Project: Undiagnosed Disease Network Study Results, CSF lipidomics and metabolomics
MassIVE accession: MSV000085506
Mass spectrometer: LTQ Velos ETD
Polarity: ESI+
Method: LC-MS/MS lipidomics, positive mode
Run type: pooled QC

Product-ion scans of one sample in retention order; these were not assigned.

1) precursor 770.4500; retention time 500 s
{669.245 (100), 670.349 (6)}

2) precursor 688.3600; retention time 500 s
{98.972 (84), 136.994 (66), 164.078 (83), 191.991 (100), 559.909 (87), 581.564 (87), 588.040 (93)}

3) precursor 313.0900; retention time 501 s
{83.071 (35), 84.981 (67), 89.061 (6), 97.122 (8), 137.070 (5), 153.127 (6), 174.983 (13), 181.048 (57), 189.008 (8), 192.954 (6), 206.976 (10), 208.052 (18), 209.100 (86), 223.037 (36), 224.271 (27), 225.016 (100), 226.016 (26), 227.049 (45), 229.153 (18), 230.974 (9), 239.114 (9), 242.927 (20), 253.202 (29), 254.299 (9), 257.076 (36), 271.242 (10), 281.253 (58), 283.258 (18)}

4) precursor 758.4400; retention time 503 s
{669.318 (21), 670.377 (37), 671.275 (100), 741.484 (5)}

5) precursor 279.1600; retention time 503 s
{149.023 (100)}

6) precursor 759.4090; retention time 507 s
{189.030 (8), 241.063 (13), 242.066 (5), 245.094 (26), 246.096 (7), 401.208 (97), 402.211 (100), 702.359 (23)}

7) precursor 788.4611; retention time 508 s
{189.031 (5), 241.062 (11), 245.093 (20), 401.208 (100), 402.211 (13), 701.357 (11)}

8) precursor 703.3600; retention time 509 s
{189.031 (22), 190.034 (7), 241.063 (26), 242.066 (15), 243.068 (4), 245.094 (45), 246.097 (27), 247.099 (7), 401.209 (64), 402.212 (100), 403.214 (51)}

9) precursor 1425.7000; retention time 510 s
{723.277 (60), 724.250 (100), 725.256 (62)}

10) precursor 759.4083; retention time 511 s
{241.062 (11), 245.093 (15), 401.209 (100), 701.361 (11)}

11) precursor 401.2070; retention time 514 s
{189.024 (34), 241.181 (6), 245.096 (100), 301.178 (4), 345.165 (5), 401.208 (35)}

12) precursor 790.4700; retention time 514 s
{701.320 (10), 702.350 (42), 703.334 (100)}

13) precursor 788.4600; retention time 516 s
{241.062 (9), 245.094 (18), 301.158 (4), 371.196 (4), 401.208 (100), 701.360 (13)}

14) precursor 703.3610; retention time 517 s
{189.031 (23), 190.034 (8), 241.062 (26), 242.066 (17), 243.067 (5), 245.093 (48), 246.097 (30), 247.099 (9), 401.208 (62), 402.211 (100), 403.214 (62)}

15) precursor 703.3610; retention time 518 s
{245.067 (4), 401.259 (72), 402.189 (100), 403.153 (45), 646.264 (5), 647.238 (5)}

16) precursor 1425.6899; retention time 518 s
{723.233 (55), 724.251 (100), 725.247 (60)}

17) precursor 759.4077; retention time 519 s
{241.062 (9), 245.093 (17), 401.208 (100), 701.355 (14)}

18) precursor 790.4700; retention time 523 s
{701.248 (17), 702.275 (41), 703.246 (100)}

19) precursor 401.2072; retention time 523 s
{188.961 (31), 241.000 (6), 245.040 (100), 345.100 (6)}

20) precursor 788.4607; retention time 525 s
{241.062 (10), 245.094 (15), 375.713 (5), 401.208 (100), 473.091 (4), 592.048 (5), 651.101 (4), 701.355 (17), 758.349 (4), 788.452 (6)}

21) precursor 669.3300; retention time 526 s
{181.026 (18), 245.094 (8), 283.109 (12), 313.120 (31), 369.183 (100), 501.144 (4), 557.207 (55), 613.269 (93), 669.332 (43)}

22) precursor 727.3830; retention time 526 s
{115.120 (14), 185.121 (14), 277.898 (13), 369.180 (44), 422.993 (16), 517.317 (17), 557.217 (20), 613.266 (92), 616.761 (16), 621.070 (14), 638.413 (17), 642.098 (16), 669.331 (100), 670.332 (23), 719.427 (16)}

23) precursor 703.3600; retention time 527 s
{189.031 (22), 190.034 (8), 241.063 (29), 242.066 (17), 243.067 (6), 245.094 (45), 246.097 (29), 247.099 (10), 401.209 (63), 402.212 (100), 403.214 (66)}

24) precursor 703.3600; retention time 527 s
{401.129 (64), 402.140 (100), 403.127 (66), 647.209 (8)}

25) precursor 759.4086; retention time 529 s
{241.062 (8), 245.094 (15), 401.208 (100), 519.711 (4), 701.355 (12)}

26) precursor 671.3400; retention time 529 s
{181.026 (19), 182.029 (5), 245.094 (6), 246.097 (4), 283.109 (7), 284.113 (8), 313.120 (18), 314.123 (20), 315.125 (8), 369.182 (45), 370.186 (70), 371.188 (44), 557.208 (7), 558.210 (33), 559.212 (46), 613.266 (4), 614.272 (52), 615.275 (100), 671.338 (58)}

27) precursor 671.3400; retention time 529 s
{369.199 (5), 370.189 (7), 558.201 (7), 559.200 (5), 613.367 (13), 614.310 (100), 615.193 (88)}

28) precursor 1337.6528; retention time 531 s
{557.123 (13), 613.177 (45), 669.258 (100)}

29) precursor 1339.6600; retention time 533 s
{557.263 (12), 558.192 (13), 559.292 (8), 613.261 (31), 614.243 (42), 615.311 (21), 669.323 (70), 670.347 (100), 671.322 (61)}

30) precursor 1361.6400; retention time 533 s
{691.318 (66), 692.311 (100), 693.296 (61)}
